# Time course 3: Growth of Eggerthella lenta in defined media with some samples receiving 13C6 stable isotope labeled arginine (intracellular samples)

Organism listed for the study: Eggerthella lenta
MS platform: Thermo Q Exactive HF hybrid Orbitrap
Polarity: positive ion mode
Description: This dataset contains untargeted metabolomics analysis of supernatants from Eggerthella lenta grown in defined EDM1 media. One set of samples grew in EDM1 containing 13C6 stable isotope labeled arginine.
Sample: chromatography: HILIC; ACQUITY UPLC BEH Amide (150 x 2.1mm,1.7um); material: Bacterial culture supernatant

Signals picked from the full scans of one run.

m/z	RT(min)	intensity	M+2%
60.0575	4.14	3.1e4	-
214.1193	4.15	6.8e4	-
343.9244	4.15	2.4e4	-
126.0915	4.15	2.4e4	-
214.1221	4.19	8.8e4	-
106.0499	4.19	5.0e4	-
91.0417	4.19	2.9e4	-
134.1062	4.19	2.5e4	-
288.1963	4.19	2.2e4	-
256.1762	4.19	3.4e4	-
153.1024	4.19	2.2e4	-
70.0653	4.20	2.6e5	-
139.0504	4.20	1.4e5	-
136.0217	4.20	6.2e4	-
159.0265	4.20	4.0e4	-
89.0710	4.20	2.7e4	-
187.1519	4.20	2.5e4	-
101.0710	4.20	2.2e4	-
92.0370	4.22	2.2e5	-
213.2079	4.22	6.2e4	-
214.2039	4.22	4.5e4	-
213.9781	4.22	3.4e4	-
225.2047	4.22	3.3e4	-
141.9620	4.22	2.5e4	-
171.1128	4.22	2.4e4	-
144.9569	4.22	2.3e4	-
140.9922	4.22	2.3e4	-
144.9850	4.22	2.2e4	-
214.1490	4.23	2.2e5	-
78.0422	4.23	4.3e4	-
193.1426	4.23	4.3e4	-
244.1916	4.23	3.2e4	-
203.1255	4.23	2.3e4	-
116.9518	4.23	2.3e4	-
215.0774	4.25	3.7e4	-
355.9332	4.25	3.2e4	-
214.0333	4.26	2.5e5	-
196.1560	4.26	1.1e5	-
195.3996	4.26	3.3e4	-
117.9799	4.26	2.5e4	-
420.3190	4.26	2.5e4	-
139.0503	4.27	1.3e5	-
197.1680	4.27	1.1e5	-
215.0807	4.27	6.9e4	-
245.1144	4.27	6.1e4	-
300.2284	4.27	3.2e4	-
198.2018	4.28	2.7e4	-
160.0311	4.28	2.5e4	-
224.9885	4.29	4.4e4	-
191.9630	4.29	2.9e4	-
157.0973	4.29	2.4e4	-
215.1504	4.30	3.4e4	-
218.0844	4.30	2.8e4	-
273.2535	4.30	2.3e4	-
433.3317	4.30	2.2e4	-
104.1071	4.30	2.2e4	-
70.0653	4.31	2.2e5	-
139.0504	4.31	1.5e5	-
158.0195	4.31	4.6e4	-
287.8889	4.31	3.2e4	-
213.8683	4.31	2.9e4	-
69.0448	4.31	2.2e4	-
88.0758	4.33	2.5e5	-
196.2199	4.33	7.6e4	-
150.0584	4.33	7.6e4	-
214.1296	4.33	6.1e4	-
196.1519	4.33	5.3e4	-
300.2022	4.33	4.6e4	-
215.1569	4.33	2.4e4	-
208.1811	4.34	8.1e4	-
214.0536	4.34	5.5e4	-
214.2108	4.34	2.8e4	-
124.0395	4.34	2.4e4	-
106.0499	4.35	4.7e4	-
139.0503	4.36	1.6e5	-
462.1472	4.36	2.9e4	-
73.0890	4.36	2.5e4	-
230.1395	4.36	2.4e4	-
74.0847	4.36	2.2e4	-
214.1491	4.37	2.4e5	-
237.2324	4.37	8.6e4	-
196.1522	4.37	5.0e4	-
256.1762	4.37	3.6e4	-
75.0936	4.37	3.0e4	-
134.1178	4.37	2.6e4	-
344.2280	4.37	2.5e4	-
196.9438	4.38	3.5e4	-
196.1451	4.38	3.5e4	-
180.1501	4.38	2.4e4	-
187.1519	4.38	2.2e4	-
196.1896	4.39	4.2e4	-
214.0568	4.40	6.7e4	-
380.3376	4.40	2.4e4	-
98.0713	4.41	6.9e4	-
214.9775	4.42	8.2e4	-
213.2073	4.42	7.6e4	-
273.2536	4.42	3.0e4	-
218.0843	4.43	2.6e4	-
130.9666	4.43	2.2e4	-
198.1732	4.44	4.7e4	-
214.0430	4.44	4.1e4	-
106.0499	4.44	3.9e4	-
313.9056	4.44	3.6e4	-
217.0831	4.44	3.1e4	-
129.0659	4.44	2.3e4	-
160.0311	4.44	2.3e4	-
118.0891	4.44	2.3e4	-
433.3318	4.44	2.2e4	-
139.1231	4.45	1.6e5	-
88.1121	4.45	1.4e5	-
196.1560	4.45	1.2e5	-
197.1680	4.45	1.0e5	-
107.0704	4.45	9.1e4	-
150.0584	4.45	9.1e4	-
196.1867	4.45	6.8e4	-
119.0856	4.45	5.9e4	-
91.0417	4.45	3.5e4	-
215.1570	4.45	3.0e4	-
404.3011	4.45	2.7e4	-
214.1407	4.46	5.9e4	-
536.1656	4.46	3.0e4	-
482.4060	4.46	2.6e4	-
196.1208	4.47	6.1e4	-
210.1855	4.47	3.5e4	-
198.1999	4.47	3.0e4	-
176.1439	4.47	2.7e4	-
75.1001	4.48	2.4e5	-
196.1801	4.48	2.4e5	-
138.9955	4.48	1.6e5	-
158.0349	4.48	4.9e4	-
118.0701	4.48	3.8e4	-
268.1395	4.48	3.5e4	-
183.1499	4.48	3.1e4	-
355.9332	4.48	2.7e4	-
214.0339	4.50	2.6e5	-
159.0267	4.50	4.2e4	-
120.0720	4.50	2.2e4	-
214.1191	4.51	8.8e4	-
106.0500	4.51	5.0e4	-
214.2093	4.51	3.9e4	-
147.9837	4.51	3.2e4	-
234.2071	4.51	2.6e4	-
122.0812	4.51	2.6e4	-
420.3192	4.51	2.5e4	-
220.1325	4.51	2.5e4	-
214.1348	4.52	6.0e4	-
167.1543	4.52	3.8e4	-
157.0196	4.52	2.8e4	-
341.9245	4.52	2.8e4	-
153.1024	4.52	2.4e4	-
197.1679	4.54	1.1e5	-
196.1515	4.54	5.5e4	-
117.0659	4.54	2.9e4	-
196.1802	4.55	2.6e5	-
105.0449	4.55	1.4e5	-
198.1959	4.55	1.0e5	-
118.9675	4.55	2.9e4	-
343.9243	4.55	2.6e4	-
243.1347	4.55	2.3e4	-
88.0758	4.56	2.5e5	-
92.0370	4.56	2.1e5	-
139.0504	4.56	1.6e5	-
195.1858	4.56	6.6e4	-
181.1700	4.56	5.5e4	-
290.2690	4.56	4.4e4	-
176.9528	4.56	3.3e4	-
95.9734	4.56	2.6e4	-
468.3907	4.56	2.4e4	-
203.1255	4.56	2.4e4	-
138.0553	4.56	2.3e4	-
196.2217	4.57	7.0e4	-
118.0887	4.57	3.0e4	-
141.1388	4.57	2.7e4	-
144.9569	4.57	2.7e4	-
184.1446	4.59	2.3e4	-
139.0504	4.60	1.5e5	-
196.1521	4.60	8.7e4	-
106.0499	4.60	4.0e4	-
119.0714	4.60	3.3e4	-
299.9130	4.60	3.1e4	-
215.1088	4.61	4.9e4	-
225.2048	4.61	3.1e4	-
104.1071	4.61	2.5e4	-
176.9529	4.62	2.5e4	-
140.9962	4.63	2.1e5	-
214.0527	4.63	6.9e4	-
196.1894	4.63	5.1e4	-
106.0499	4.63	4.9e4	-
185.1655	4.63	2.9e4	-
157.0195	4.63	2.9e4	-
188.1068	4.63	2.7e4	-
157.9742	4.63	2.4e4	-
161.0264	4.63	2.3e4	-
133.0795	4.63	2.3e4	-
274.2743	4.65	2.6e5	-
142.0040	4.65	1.7e5	-
203.9710	4.65	7.3e4	-
200.0743	4.65	4.9e4	-
482.4059	4.65	2.9e4	-
460.2704	4.65	2.8e4	-
130.9666	4.65	2.8e4	-
74.0848	4.65	2.5e4	-
160.9495	4.65	2.4e4	-
130.1228	4.65	2.4e4	-
233.1217	4.67	4.4e4	-
302.3055	4.67	4.3e4	-
88.0393	4.67	2.5e4	-
300.2280	4.67	2.2e4	-
196.1474	4.68	4.3e4	-
213.8676	4.68	3.9e4	-
230.2475	4.69	8.9e4	-
197.1292	4.69	3.7e4	-
73.0890	4.69	2.8e4	-
191.9630	4.69	2.2e4	-
109.0761	4.69	2.2e4	-
92.0370	4.70	2.0e5	-
124.0395	4.70	3.4e4	-
344.2281	4.70	2.9e4	-
179.1436	4.70	2.2e4	-
182.1905	4.71	1.9e5	-
213.2129	4.71	1.5e5	-
214.1190	4.71	1.3e5	-
196.9437	4.71	4.0e4	-
343.2122	4.71	3.8e4	-
170.1541	4.71	3.6e4	-
268.1395	4.71	3.5e4	-
101.0710	4.71	2.5e4	-
70.0652	4.72	2.4e5	-
214.1437	4.72	1.8e5	-
121.9663	4.72	9.3e4	-
64.0159	4.72	5.9e4	-
157.1337	4.72	5.4e4	-
78.0423	4.72	4.7e4	-
215.0354	4.72	4.2e4	-
331.9166	4.72	3.1e4	-
69.0448	4.72	3.1e4	-
494.8123	4.72	2.6e4	-
129.1387	4.72	2.4e4	-
214.0671	4.73	1.6e5	-
73.0649	4.73	1.4e5	-
114.0551	4.73	1.1e5	-
225.2046	4.73	4.1e4	-
111.0203	4.73	3.2e4	-
116.9518	4.73	2.5e4	-
355.9333	4.73	2.4e4	-
424.3634	4.73	2.2e4	-
115.1231	4.74	1.2e5	-
214.0565	4.74	9.8e4	-
287.8888	4.74	4.5e4	-
224.9884	4.74	4.5e4	-
139.0504	4.75	1.5e5	-
98.9614	4.75	1.0e5	-
196.2192	4.75	7.7e4	-
313.1436	4.75	6.4e4	-
223.0544	4.75	5.5e4	-
228.2324	4.75	5.4e4	-
322.2858	4.75	5.3e4	-
234.2070	4.75	3.4e4	-
88.0758	4.77	2.6e5	-
214.1497	4.77	2.3e5	-
181.9884	4.77	2.1e5	-
197.1677	4.77	1.2e5	-
150.0584	4.77	1.1e5	-
246.2427	4.77	9.0e4	-
198.1599	4.77	5.2e4	-
143.1180	4.77	4.3e4	-
185.9833	4.77	4.2e4	-
256.1762	4.77	3.7e4	-
198.9788	4.77	3.4e4	-
254.2238	4.77	2.9e4	-
74.1087	4.77	2.2e4	-
157.1701	4.78	1.1e5	-
198.1956	4.78	9.4e4	-
196.1187	4.78	8.1e4	-
126.1108	4.78	4.9e4	-
244.1913	4.78	2.6e4	-
112.0506	4.78	2.5e4	-
468.3903	4.78	2.4e4	-
100.9323	4.78	2.3e4	-
81.0335	4.78	2.2e4	-
163.9651	4.78	2.3e4	-
153.1024	4.80	2.2e4	-
288.1964	4.81	3.0e4	-
92.0370	4.82	1.7e5	-
60.0810	4.82	6.4e4	-
106.0499	4.82	5.5e4	-
214.0566	4.83	7.5e4	-
220.1703	4.83	5.4e4	-
214.1397	4.83	4.8e4	-
195.4003	4.83	3.2e4	-
141.1389	4.83	3.0e4	-
196.1447	4.84	4.0e4	-
143.1543	4.84	3.9e4	-
420.3189	4.84	3.0e4	-
140.1266	4.84	2.8e4	-
157.0974	4.84	2.5e4	-
213.2074	4.85	7.4e4	-
75.0999	4.86	2.6e5	-
214.0674	4.86	2.5e5	-
214.0362	4.86	1.5e5	-
214.0602	4.86	9.9e4	-
186.9565	4.86	6.1e4	-
215.0775	4.86	3.8e4	-
149.0235	4.86	3.5e4	-
153.1389	4.86	3.3e4	-
193.1426	4.86	3.0e4	-
130.1227	4.86	2.9e4	-
139.1231	4.87	2.6e5	-
60.0640	4.87	2.0e5	-
133.9272	4.87	2.3e4	-
218.2119	4.88	2.1e5	-
116.1435	4.88	1.3e5	-
197.1676	4.88	1.0e5	-
106.0499	4.88	5.7e4	-
614.1825	4.88	5.6e4	-
183.1498	4.88	3.8e4	-
225.2053	4.88	3.5e4	-
198.9790	4.88	2.9e4	-
130.9666	4.88	2.7e4	-
462.1473	4.88	2.3e4	-
408.3696	4.88	2.2e4	-
70.0653	4.89	2.3e5	-
88.1122	4.89	1.8e5	-
144.1384	4.89	3.6e4	-
622.9876	4.89	3.4e4	-
183.1239	4.89	3.2e4	-
126.0745	4.89	2.7e4	-
133.0795	4.89	2.5e4	-
90.0914	4.89	2.4e4	-
97.0761	4.90	6.9e4	-
129.1387	4.90	2.2e4	-
60.0576	4.91	8.4e4	-
197.1674	4.91	7.2e4	-
118.0690	4.91	5.0e4	-
120.1035	4.92	1.1e5	-
132.1045	4.92	5.8e4	-
631.9928	4.92	4.7e4	-
394.3529	4.92	4.6e4	-
212.1649	4.92	3.4e4	-
179.1434	4.92	3.0e4	-
217.0826	4.92	2.9e4	-
640.7985	4.92	2.7e4	-
83.0856	4.92	2.5e4	-
121.0852	4.92	2.5e4	-
143.9812	4.92	2.3e4	-
196.1795	4.94	2.0e5	-
623.1872	4.94	2.3e4	-
640.5968	4.94	5.9e4	-
196.1900	4.94	4.3e4	-
214.1353	4.94	4.3e4	-
226.1924	4.94	3.3e4	-
116.0729	4.94	2.5e4	-
69.0701	4.94	2.5e4	-
197.1282	4.94	2.3e4	-
100.1122	4.95	2.1e5	-
631.7910	4.95	4.5e4	-
159.0264	4.95	3.1e4	-
631.5920	4.95	3.0e4	-
106.0864	4.95	2.5e4	-
88.1122	4.97	1.9e5	-
121.9663	4.97	8.2e4	-
160.0311	4.97	3.2e4	-
140.0820	4.97	2.5e4	-
124.0395	4.97	2.3e4	-
89.1074	4.97	2.1e4	-
106.0499	4.99	5.4e4	-
73.0842	4.99	4.9e4	-
103.1311	4.99	4.2e4	-
133.9271	4.99	2.8e4	-
163.9651	4.99	2.3e4	-
118.0500	4.99	2.2e4	-
150.0584	5.00	1.4e5	-
214.0557	5.00	8.1e4	-
667.0133	5.00	5.3e4	-
676.2203	5.00	4.2e4	-
214.2107	5.00	4.1e4	-
649.2015	5.00	3.6e4	-
343.2957	5.01	1.5e5	-
100.0774	5.01	4.1e4	-
88.1122	5.02	2.1e5	-
139.0504	5.02	1.8e5	-
101.1074	5.02	1.2e5	-
196.2225	5.02	6.7e4	-
693.4294	5.02	5.8e4	-
658.4078	5.02	5.0e4	-
74.0937	5.02	4.7e4	-
229.2000	5.02	4.3e4	-
95.0604	5.02	3.7e4	-
667.4152	5.02	3.2e4	-
74.1086	5.02	2.7e4	-
130.1227	5.02	2.6e4	-
143.9592	5.03	2.1e5	-
115.1231	5.03	1.5e5	-
702.2342	5.03	4.8e4	-
170.1542	5.03	4.7e4	-
215.0353	5.03	4.2e4	-
173.1284	5.03	4.1e4	-
81.0336	5.03	2.8e4	-
118.9675	5.03	2.4e4	-
111.0918	5.04	1.7e5	-
